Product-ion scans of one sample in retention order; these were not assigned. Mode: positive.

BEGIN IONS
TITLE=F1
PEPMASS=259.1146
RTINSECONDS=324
83.0843 2
124.1219 2
139.0729 2
163.1114 3
167.0557 2
177.1078 2
179.1447 2
180.9650 3
199.1687 3
218.9338 1
219.1231 2
233.1199 2
239.2391 4
240.2454 1
253.9838 2
256.7590 2
257.2565 3
259.1150 100
END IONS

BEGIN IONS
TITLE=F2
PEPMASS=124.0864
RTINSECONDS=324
121.0234 15
124.0870 100
END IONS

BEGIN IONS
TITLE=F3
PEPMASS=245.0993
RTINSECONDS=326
124.0896 4
131.0472 5
134.9805 4
135.1167 5
147.0770 4
152.9883 3
163.1534 7
174.1006 5
189.1229 5
198.1344 6
212.1440 4
221.1274 5
226.1845 7
228.9467 2
236.0352 4
243.0769 3
243.2900 3
245.0979 100
END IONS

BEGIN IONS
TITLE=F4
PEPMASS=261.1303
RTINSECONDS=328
107.0429 3
123.0091 4
135.1178 6
159.1177 4
212.9457 3
215.0706 3
215.1316 4
226.8872 3
236.8777 3
259.1122 2
261.1302 100
END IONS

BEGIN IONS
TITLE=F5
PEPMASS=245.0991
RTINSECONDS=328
97.0998 8
117.1549 4
124.0850 5
149.9631 6
153.0886 6
203.9821 9
209.1102 7
227.0971 2
243.2859 5
245.0983 100
END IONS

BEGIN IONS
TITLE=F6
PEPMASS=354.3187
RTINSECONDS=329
77.0034 13
79.0204 17
85.0997 6
93.0360 18
95.0163 33
97.0972 9
113.0277 12
117.0743 22
131.0892 21
132.0885 10
135.0819 8
147.0832 17
149.1001 13
161.0980 6
295.2792 7
313.2891 30
314.2990 13
331.3033 100
332.3055 14
349.3115 30
350.3095 12
354.3158 18
END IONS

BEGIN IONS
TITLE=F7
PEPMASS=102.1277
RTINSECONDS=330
97.0265 11
102.1275 100
END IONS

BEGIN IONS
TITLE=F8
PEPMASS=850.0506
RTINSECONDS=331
119.0866 4
121.1005 4
133.1020 4
135.1180 5
143.0842 5
185.1339 4
245.9377 7
246.9181 4
248.9174 7
250.9129 3
317.9366 4
431.9525 4
543.9670 4
563.9641 3
635.9622 3
675.9793 16
693.9932 4
807.9994 100
809.0026 21
847.5389 6
848.5134 5
850.0453 18
END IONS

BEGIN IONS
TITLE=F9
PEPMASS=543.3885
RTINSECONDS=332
79.0538 5
81.0665 8
82.0967 5
83.0850 5
95.0732 5
97.0992 5
107.0855 7
117.0905 5
123.1162 6
129.0701 5
133.0918 5
148.1286 5
153.0874 5
172.1213 7
249.2217 7
317.2604 5
334.1709 5
433.9398 5
523.4042 6
541.3578 7
541.3968 5
543.3879 100
END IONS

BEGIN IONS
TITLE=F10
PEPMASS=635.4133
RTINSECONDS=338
81.0702 14
91.0594 8
95.0827 9
150.1371 6
174.1333 7
186.1404 8
220.1135 6
283.2657 12
298.2439 7
310.1401 7
311.2929 11
312.2990 11
414.3036 6
424.2410 7
435.3560 7
450.2764 6
515.3730 13
575.3907 12
589.4196 8
614.4880 7
632.4429 9
635.4164 100
END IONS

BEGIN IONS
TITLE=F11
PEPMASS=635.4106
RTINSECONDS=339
80.0575 4
95.0856 12
97.1021 5
129.0691 6
135.0808 4
147.1183 5
156.1233 7
171.1152 8
203.1453 5
227.1790 5
284.2673 4
311.3032 10
366.2795 4
396.3098 5
455.3525 12
456.3556 6
514.4191 5
515.3634 10
574.3551 5
576.3982 10
632.4366 5
635.4131 100
END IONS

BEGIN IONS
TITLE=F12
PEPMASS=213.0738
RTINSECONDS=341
83.0861 9
85.0987 6
97.0904 12
101.0994 13
115.0733 9
157.0800 9
177.0219 12
195.1285 12
196.1237 8
213.0750 100
END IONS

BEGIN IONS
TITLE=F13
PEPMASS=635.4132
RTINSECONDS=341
91.0547 8
95.0149 5
95.0870 5
115.0770 7
119.0882 10
133.0880 5
143.0850 8
161.1342 10
163.1037 5
175.0723 6
201.1445 5
215.1689 7
249.1912 7
283.2706 6
370.3249 6
416.3140 5
438.2067 6
515.3733 10
575.3977 5
632.4359 7
633.4398 11
635.4155 100
END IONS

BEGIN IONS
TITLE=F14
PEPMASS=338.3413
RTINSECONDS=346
83.0862 11
87.0458 7
93.0689 6
100.0719 8
107.0839 7
109.1033 8
111.0795 7
135.1151 15
139.1145 15
143.1077 6
149.1328 11
156.1266 7
177.1632 9
234.0798 8
239.1078 10
249.2582 9
280.2718 9
303.3087 12
318.2940 7
321.3127 11
321.3379 9
338.3367 100
END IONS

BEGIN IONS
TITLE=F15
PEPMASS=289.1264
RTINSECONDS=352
89.0591 25
121.0999 9
165.1618 5
170.1504 9
171.0154 8
217.1147 11
221.0019 10
227.2017 48
231.2164 7
235.2374 8
246.2172 13
269.1935 10
287.1072 20
287.1386 9
287.2409 23
289.1241 100
END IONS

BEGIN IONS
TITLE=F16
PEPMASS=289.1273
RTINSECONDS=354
93.0719 12
107.0650 11
108.0862 7
109.0655 9
113.1320 10
134.1091 11
151.1503 9
164.1176 7
174.0985 9
175.1103 7
183.1761 21
205.1954 11
215.0855 9
227.2013 26
228.2054 10
229.0375 7
247.2297 8
267.8968 13
287.1135 24
289.1246 100
END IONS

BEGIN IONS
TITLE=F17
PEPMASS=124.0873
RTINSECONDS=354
83.0585 12
124.0863 100
END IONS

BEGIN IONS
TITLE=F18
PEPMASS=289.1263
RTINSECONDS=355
81.0726 15
88.0461 11
95.0843 14
108.0903 7
109.1065 9
111.1189 10
113.1338 7
119.0605 11
132.0781 9
199.1682 14
227.1998 7
229.1572 7
230.1255 4
260.0949 8
270.2730 11
271.2365 6
282.8238 8
287.1049 14
287.2156 6
289.1267 100
END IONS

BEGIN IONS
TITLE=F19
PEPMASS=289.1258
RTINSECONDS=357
105.0676 8
113.0575 11
119.0841 10
123.0826 10
150.9429 11
213.1208 6
224.1215 10
227.2001 35
243.1942 9
262.0021 8
287.1102 29
289.1239 100
END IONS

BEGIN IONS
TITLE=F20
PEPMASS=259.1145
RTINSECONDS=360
85.0694 4
119.0875 3
187.0560 2
237.8897 4
259.1150 100
END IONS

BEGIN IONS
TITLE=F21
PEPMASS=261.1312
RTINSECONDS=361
89.0156 15
146.0698 7
198.1922 6
201.1630 10
219.9267 10
254.8915 7
259.1093 10
261.1273 100
END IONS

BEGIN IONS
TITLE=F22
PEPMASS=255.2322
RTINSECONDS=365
81.0701 6
85.1002 5
87.0418 6
89.0583 10
97.0635 4
97.1023 9
102.0920 5
109.1064 10
125.0928 5
147.1201 5
168.1439 4
169.1584 3
175.0931 5
177.1052 3
195.0435 5
198.1007 5
219.1718 5
219.2120 12
237.0878 4
255.2297 100
END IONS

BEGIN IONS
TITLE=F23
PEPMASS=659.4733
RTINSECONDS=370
87.0427 2
93.0687 3
109.0967 2
125.1259 2
127.0726 2
133.1042 2
135.1172 3
149.1349 2
156.0965 2
177.1639 2
262.1778 2
302.2829 2
315.7363 2
339.2533 2
356.2998 2
391.3233 2
406.8348 2
417.4072 2
543.4056 2
581.4597 2
657.4987 4
659.4714 100
END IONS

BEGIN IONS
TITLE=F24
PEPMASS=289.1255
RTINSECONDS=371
87.0415 8
89.0585 8
165.1128 11
173.0952 5
183.1759 9
185.0570 6
191.1784 8
204.0965 9
227.2012 56
228.1981 15
249.1862 6
287.1139 33
289.1235 100
END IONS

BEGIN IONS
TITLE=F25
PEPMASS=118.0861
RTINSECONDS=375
117.9482 9
118.0869 100
118.3196 10
END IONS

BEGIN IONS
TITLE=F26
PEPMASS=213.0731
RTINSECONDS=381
96.0782 10
97.0975 9
108.0913 12
125.1217 12
135.0924 9
140.0689 12
147.8726 17
213.0732 100
END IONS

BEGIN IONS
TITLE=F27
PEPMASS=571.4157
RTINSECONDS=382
95.0859 2
97.0970 1
109.1030 2
123.1199 2
135.1189 2
151.1095 1
199.0524 1
230.1963 1
245.1957 1
263.2436 1
287.1438 1
301.2817 1
309.2736 2
327.3159 1
335.1458 1
369.3419 2
372.3319 1
399.8159 2
569.3636 1
569.4295 2
569.5318 10
571.4173 100
END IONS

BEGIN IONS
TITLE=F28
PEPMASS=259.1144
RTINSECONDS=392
89.0587 8
141.0714 5
178.0448 8
226.8935 8
240.2717 4
244.8395 9
259.1121 100
END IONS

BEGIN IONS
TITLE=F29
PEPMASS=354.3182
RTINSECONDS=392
75.0249 40
77.0036 11
79.0217 16
85.1051 13
93.0352 15
95.0158 43
113.0276 16
115.0623 11
117.0709 18
121.0666 22
131.0904 19
147.0906 21
149.0995 10
162.1046 10
293.2656 11
313.2910 64
331.3030 100
332.2996 10
333.2973 16
336.3055 16
349.3149 26
354.3205 20
END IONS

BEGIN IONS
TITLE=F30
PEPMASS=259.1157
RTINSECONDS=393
81.0699 11
98.0687 9
130.0815 9
195.1411 6
201.0952 11
239.2336 6
259.1154 100
END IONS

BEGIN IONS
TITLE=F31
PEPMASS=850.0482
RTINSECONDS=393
83.0854 4
135.1193 5
149.1327 5
160.1149 5
168.0959 3
171.1136 3
173.1340 5
175.9908 4
243.9397 5
245.9358 6
299.9351 4
313.2779 3
319.9283 3
564.3668 4
609.4496 3
640.4202 4
675.9804 9
807.6283 3
807.9297 5
808.0001 100
809.0142 13
850.0511 17
END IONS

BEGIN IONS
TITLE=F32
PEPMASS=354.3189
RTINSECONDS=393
77.0044 14
79.0205 11
93.0382 16
94.0338 7
95.0149 36
117.0713 25
118.0749 6
131.0894 21
132.0861 9
133.1019 12
135.0854 7
147.0850 15
167.1126 8
313.2908 30
314.2999 9
329.2860 10
331.3044 100
332.3114 12
333.3087 11
349.3139 20
350.3159 6
354.3167 13
END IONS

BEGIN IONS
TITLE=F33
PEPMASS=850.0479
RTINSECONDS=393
87.0425 10
121.1013 4
123.1195 4
129.0715 5
131.0875 3
135.1135 6
147.1182 6
156.0956 4
233.1721 4
245.9380 10
247.9316 4
266.1788 3
319.9365 4
431.9532 4
669.4750 4
675.9814 8
729.4916 5
789.5095 6
808.0004 100
809.0145 24
847.5507 6
850.0446 17
END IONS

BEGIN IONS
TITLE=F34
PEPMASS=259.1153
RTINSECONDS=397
95.0852 3
121.1004 4
138.1321 4
165.1209 2
259.1152 100
END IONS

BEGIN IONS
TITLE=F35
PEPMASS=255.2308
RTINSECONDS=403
79.0521 15
83.0506 17
84.0803 11
85.0650 20
87.0450 14
96.0903 22
103.0718 14
111.1048 12
121.1050 17
125.1288 11
165.1613 13
210.1888 11
228.2430 11
255.2303 100
END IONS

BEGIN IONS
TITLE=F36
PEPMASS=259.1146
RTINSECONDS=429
77.0380 4
143.1079 4
155.1457 5
187.1300 5
198.1413 5
199.1695 3
243.1864 4
249.8841 4
254.9009 5
259.1142 100
END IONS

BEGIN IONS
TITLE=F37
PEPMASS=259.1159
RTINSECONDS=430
81.0694 10
220.1946 10
239.9053 11
240.2640 15
259.1170 100
END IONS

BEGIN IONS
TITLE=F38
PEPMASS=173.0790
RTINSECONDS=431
87.0434 10
130.0864 9
148.9762 7
153.9643 5
173.0769 100
END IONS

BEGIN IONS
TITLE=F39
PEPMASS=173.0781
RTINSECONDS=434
104.0055 10
133.0211 6
143.9661 7
157.0752 7
173.0783 100
END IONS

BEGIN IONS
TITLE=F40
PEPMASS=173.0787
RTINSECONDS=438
89.9400 12
130.0631 10
173.0796 100
END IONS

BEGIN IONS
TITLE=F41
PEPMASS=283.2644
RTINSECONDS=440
83.0865 23
87.0390 12
96.0872 9
100.0512 15
135.1097 10
141.0690 9
157.0978 8
169.1008 10
211.1929 12
220.1740 16
254.8866 8
283.2654 100
END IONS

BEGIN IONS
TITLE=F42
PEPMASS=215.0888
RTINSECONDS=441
137.0979 5
171.0817 5
215.0883 100
END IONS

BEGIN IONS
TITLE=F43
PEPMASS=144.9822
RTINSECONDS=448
120.9504 4
121.9646 100
130.0803 4
144.9820 12
END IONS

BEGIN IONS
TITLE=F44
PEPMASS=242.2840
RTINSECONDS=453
113.0596 5
113.1376 6
242.2821 100
END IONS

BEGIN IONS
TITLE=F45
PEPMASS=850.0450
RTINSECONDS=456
149.1323 2
243.9440 2
245.9378 4
246.9179 3
543.9599 3
563.9685 3
583.9767 2
655.9752 5
675.9809 4
808.0026 100
809.0015 20
810.0045 4
850.0479 17
END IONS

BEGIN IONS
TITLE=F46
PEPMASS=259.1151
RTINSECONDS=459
91.0565 7
130.0612 5
135.0797 8
161.0930 9
170.1905 8
259.1126 100
END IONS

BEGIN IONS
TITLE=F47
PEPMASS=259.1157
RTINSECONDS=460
116.0717 12
209.1836 11
211.0113 4
257.0989 9
259.1134 100
END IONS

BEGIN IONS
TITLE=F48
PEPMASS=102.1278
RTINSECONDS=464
88.0232 3
93.0574 9
102.1265 100
END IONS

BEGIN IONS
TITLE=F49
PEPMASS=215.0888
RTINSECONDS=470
119.5670 16
172.1601 4
215.0854 100
END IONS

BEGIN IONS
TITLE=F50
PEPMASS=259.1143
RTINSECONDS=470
155.9758 8
199.1433 9
259.1151 100
END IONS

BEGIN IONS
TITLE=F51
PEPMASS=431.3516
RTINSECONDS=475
85.0999 9
95.0855 12
98.9845 100
113.1297 6
116.9931 17
137.0596 12
145.0972 5
151.0747 6
167.0706 41
175.1148 5
189.0939 8
193.0858 5
205.1249 9
207.1043 15
221.1179 6
386.3368 5
403.3581 6
411.3668 5
413.3400 7
429.3244 7
429.3682 7
431.3475 59
END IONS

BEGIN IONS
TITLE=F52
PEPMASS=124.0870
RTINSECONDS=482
123.0800 5
123.9609 16
124.0872 100
124.3631 4
END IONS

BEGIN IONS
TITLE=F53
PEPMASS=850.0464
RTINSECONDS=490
175.9882 4
182.9688 4
185.9480 4
243.9413 5
245.9379 16
246.9211 14
247.9326 5
299.9298 5
317.9295 3
320.9201 3
337.9442 3
359.9485 3
411.9403 3
431.9492 5
543.9588 3
675.9757 8
676.9871 3
693.9825 3
808.0001 100
809.0036 16
810.0131 4
850.0482 8
END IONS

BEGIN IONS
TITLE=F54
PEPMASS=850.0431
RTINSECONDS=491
243.9418 4
245.9352 6
246.9199 3
319.9318 5
543.9604 2
563.9700 5
655.9682 3
675.9811 9
807.9994 100
809.0076 15
810.0056 3
850.0518 15
END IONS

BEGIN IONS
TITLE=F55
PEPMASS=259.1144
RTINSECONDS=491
188.8569 17
259.1165 100
END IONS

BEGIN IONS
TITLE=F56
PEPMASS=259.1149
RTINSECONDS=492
74.9380 9
175.1522 11
190.9476 13
203.1772 11
257.2949 15
259.1115 100
END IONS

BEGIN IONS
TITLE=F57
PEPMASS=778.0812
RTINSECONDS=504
93.0682 8
144.0049 7
147.1273 7
184.0730 18
207.1671 8
243.9404 22
244.1676 7
314.3100 8
328.0013 7
355.9502 8
370.1783 7
370.3666 7
449.9556 15
469.9643 7
561.9698 32
562.9784 8
693.9958 100
694.7864 7
694.9983 17
736.0416 41
759.6617 7
775.0558 7
END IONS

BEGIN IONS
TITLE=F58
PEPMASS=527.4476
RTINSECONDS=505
81.0708 3
95.0860 4
97.0631 42
111.0795 7
121.1042 3
139.0744 13
140.0816 5
143.0877 3
157.0867 100
158.0889 7
175.1501 3
177.1619 3
189.0945 3
259.1248 3
264.2704 3
269.2664 4
285.1804 3
369.3639 3
370.3470 3
507.5056 5
509.3972 3
525.4136 4
END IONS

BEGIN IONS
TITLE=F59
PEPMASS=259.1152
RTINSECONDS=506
149.1318 9
177.9064 7
199.1584 5
231.2555 17
254.9072 6
257.2699 11
259.1170 100
END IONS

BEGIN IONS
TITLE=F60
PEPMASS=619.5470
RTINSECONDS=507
81.0688 93
93.0717 51
109.1034 44
121.1004 100
131.0872 37
133.1053 52
135.1156 50
137.1298 43
175.1465 75
187.1503 70
205.1928 52
210.9192 45
236.2520 40
241.9529 38
245.9388 52
246.9220 60
248.9297 47
270.9232 61
294.2458 54
455.9805 38
540.0082 49
619.5480 69
END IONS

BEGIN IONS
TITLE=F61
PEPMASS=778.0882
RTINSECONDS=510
81.0707 15
137.1051 8
153.0935 7
156.0824 6
173.0921 8
179.1406 9
184.0724 15
185.9520 9
234.9663 7
243.9344 11
244.9246 8
245.9412 12
417.3488 7
428.4664 6
429.9580 10
449.9545 15
469.9615 7
561.9760 8
606.5538 7
693.9943 100
694.9960 21
736.0354 42
END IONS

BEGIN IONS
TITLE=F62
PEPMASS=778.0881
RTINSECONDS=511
81.0715 6
95.0803 8
119.0862 8
174.9471 8
233.9806 8
243.9393 14
244.9303 8
246.9232 12
264.9364 8
266.9344 8
317.9380 7
429.9535 6
541.9577 7
561.9692 16
579.9866 5
605.5566 6
693.9920 100
695.0003 10
736.0349 19
758.5782 6
775.5711 7
778.0942 9
END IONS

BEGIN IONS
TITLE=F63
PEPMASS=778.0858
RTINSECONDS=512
165.0916 4
191.1436 4
203.1760 5
215.9704 4
243.9438 16
244.9237 4
280.1412 4
292.3059 5
315.9442 7
429.9470 5
449.9721 4
541.9607 4
561.9637 6
579.9816 5
581.5337 4
693.9165 7
693.9911 100
694.9990 9
736.0335 32
737.0388 7
774.5590 5
778.0925 6
END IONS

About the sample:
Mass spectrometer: maXis
This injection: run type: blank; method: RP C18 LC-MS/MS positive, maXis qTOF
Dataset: AMG 500 antibiotics 09222016
Tags: Fecal, American Gut, antibiotic
MassIVE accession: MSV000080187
